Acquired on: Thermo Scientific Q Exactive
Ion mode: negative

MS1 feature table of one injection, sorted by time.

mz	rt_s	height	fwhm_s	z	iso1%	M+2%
262.070	614	1.7e6	23	-	-	-
271.004	614	1.3e6	6	1	6	12
327.064	614	7.2e5	7	1	14	-
119.050	614	4.5e5	14	1	11	-
301.130	614	3.4e5	18	-	-	-
302.045	614	2.8e5	16	-	-	-
116.025	614	2.5e5	3	-	-	-
249.022	615	9.8e5	5	-	-	-
163.040	615	7.0e5	18	1	12	-
73.029	615	6.3e5	73	-	-	-
79.957	615	5.4e5	6	-	-	-
356.029	615	2.3e5	14	-	-	-
125.004	615	2.2e5	6	-	-	-
245.114	615	2.1e5	8	-	-	-
182.071	615	4.2e5	15	-	-	-
130.041	615	3.3e5	11	-	-	-
181.966	615	3.0e5	9	-	-	-
164.000	615	2.1e5	7	-	-	-
126.012	615	3.3e5	6	-	-	-
116.031	616	1.0e6	5	-	-	-
93.035	616	3.1e5	22	-	-	-
202.049	616	7.7e5	27	-	-	-
116.112	617	1.0e6	3	-	-	-
106.041	617	6.8e5	1	-	-	-
383.123	617	4.5e5	19	1	23	-
238.025	618	3.5e5	28	-	-	-
179.038	618	7.7e5	24	-	-	-
116.121	618	2.6e5	2	-	-	-
235.954	618	2.4e5	27	-	-	-
116.024	619	3.9e5	6	-	-	-
116.031	620	1.3e6	1	-	-	-
179.988	620	5.6e5	2	-	-	-
114.936	620	3.8e5	22	-	-	-
119.017	621	1.1e6	21	-	-	-
87.045	621	6.1e5	16	-	-	-
116.111	621	1.4e6	3	-	-	-
116.119	621	4.4e5	3	-	-	-
119.017	622	1.1e6	2	-	-	-
265.044	622	3.5e5	24	-	-	-
116.031	622	1.5e6	2	1	6	-
